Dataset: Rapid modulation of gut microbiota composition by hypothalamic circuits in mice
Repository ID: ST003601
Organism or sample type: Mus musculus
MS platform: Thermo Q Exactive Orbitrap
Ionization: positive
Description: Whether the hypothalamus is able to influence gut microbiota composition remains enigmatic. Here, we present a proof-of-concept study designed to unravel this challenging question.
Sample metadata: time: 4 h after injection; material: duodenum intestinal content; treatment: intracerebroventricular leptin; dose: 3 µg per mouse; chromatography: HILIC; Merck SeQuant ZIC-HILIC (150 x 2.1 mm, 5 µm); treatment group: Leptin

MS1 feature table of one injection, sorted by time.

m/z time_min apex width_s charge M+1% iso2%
93.0587 11.19 2.8e5 16 - - -
204.1342 11.19 2.1e5 45 - - -
75.0572 11.19 1.5e5 25 - - -
148.0425 11.19 1.5e5 22 - - -
195.1227 11.19 1.2e5 35 - - -
374.2029 11.19 1.2e5 29 - - -
78.0672 11.19 9.3e4 22 - - -
170.0325 11.24 1.7e6 13 - - -
132.0378 11.24 1.1e6 16 - - -
90.0598 11.24 5.0e5 16 - - -
132.0596 11.24 4.0e5 19 - - -
90.0489 11.24 3.5e5 13 - - -
109.0760 11.24 8.0e4 35 - - -
300.2011 11.24 5.8e4 32 - - -
264.1428 11.29 1.3e6 13 - - -
285.1279 11.29 8.5e5 13 - - -
111.0917 11.29 5.8e5 48 - - -
115.0504 11.29 4.2e5 16 - - -
111.0441 11.29 3.3e5 64 - - -
276.1551 11.29 2.0e5 13 - - -
130.1227 11.29 1.7e5 51 - - -
110.0600 11.29 1.6e5 35 - - -
106.0512 11.29 1.3e5 35 - - -
75.0634 11.29 9.4e4 38 - - -
89.0709 11.29 8.6e4 41 - - -
75.0555 11.29 8.5e4 35 - - -
136.0479 11.35 8.3e5 19 - - -
175.1073 11.35 5.6e5 13 - - -
242.1578 11.35 1.9e5 25 - - -
176.0406 11.35 1.5e5 26 - - -
107.0604 11.35 6.0e4 38 - - -
144.1019 11.40 1.7e6 13 - - -
82.0481 11.40 1.1e6 67 - - -
115.0696 11.40 8.0e5 19 - - -
205.1183 11.40 7.9e5 10 - - -
290.1344 11.40 6.0e5 10 - - -
76.0394 11.40 4.7e5 41 - - -
407.2284 11.40 3.4e5 13 - - -
160.0968 11.40 1.9e5 25 - - -
317.1819 11.40 1.3e5 19 - - -
118.0903 11.40 1.1e5 13 - - -
197.0007 11.40 8.3e4 16 - - -
459.2551 11.40 7.4e4 13 - - -
122.0634 11.45 7.2e5 13 - - -
132.0658 11.45 6.7e5 29 - - -
92.0165 11.45 3.3e5 10 - - -
129.1047 11.45 2.1e5 32 - - -
84.0444 11.50 7.6e5 10 - - -
79.0291 11.50 6.3e5 29 - - -
182.9852 11.50 4.0e5 38 - - -
188.1281 11.50 2.5e5 16 - - -
232.1289 11.50 1.1e5 26 - - -
162.0583 11.50 6.4e4 35 - - -
183.0845 11.50 6.2e4 51 - - -
105.1104 11.50 5.8e4 64 - - -
100.0757 11.56 1.2e6 58 - - -
129.0659 11.56 7.5e5 13 - - -
171.0764 11.56 4.2e5 10 - - -
104.0529 11.56 8.7e4 32 - - -
219.1339 11.56 7.7e4 16 - - -
97.0635 11.56 6.3e4 100 - - -
370.0521 11.61 1.6e6 13 1 10 -
122.0714 11.61 6.0e5 16 - - -
144.0477 11.61 2.1e5 16 - - -
140.0685 11.61 9.2e4 42 - - -
105.0384 11.67 8.0e5 10 - - -
105.0458 11.67 6.4e5 10 - - -
64.0018 11.67 4.3e5 10 - - -
528.0090 11.67 3.5e5 10 - - -
105.0372 11.67 3.3e5 10 - - -
105.0362 11.67 1.9e5 19 - - -
90.9531 11.67 1.7e5 16 - - -
146.1652 11.67 1.5e5 29 - - -
242.9254 11.67 7.3e4 13 - - -
64.0089 11.67 6.8e4 13 - - -
64.0232 11.67 6.6e4 16 - - -
167.0928 11.67 6.4e4 22 - - -
702.8635 11.72 1.6e6 13 - - -
240.9670 11.72 1.5e6 13 - - -
308.9543 11.72 1.2e6 13 - - -
770.8509 11.72 1.0e6 13 - - -
199.9907 11.72 9.7e5 13 - - -
376.9418 11.72 8.9e5 13 - - -
104.9924 11.72 8.7e5 13 - - -
133.0066 11.72 8.7e5 13 - - -
106.0394 11.72 8.2e5 26 - - -
91.9800 11.72 7.7e5 16 - - -
444.9294 11.72 7.7e5 13 - - -
105.0463 11.72 6.7e5 16 - - -
65.0130 11.72 6.5e5 16 - - -
90.9736 11.72 5.1e5 13 - - -
134.0188 11.72 4.9e5 16 - - -
512.9168 11.72 4.7e5 13 - - -
580.9039 11.72 3.8e5 13 - - -
92.9809 11.72 2.6e5 16 - - -
146.0189 11.72 2.5e5 13 - - -
82.0264 11.72 2.3e5 16 - - -
105.0480 11.72 2.2e5 10 - - -
90.9998 11.72 2.2e5 13 - - -
191.1025 11.72 2.0e5 23 - - -
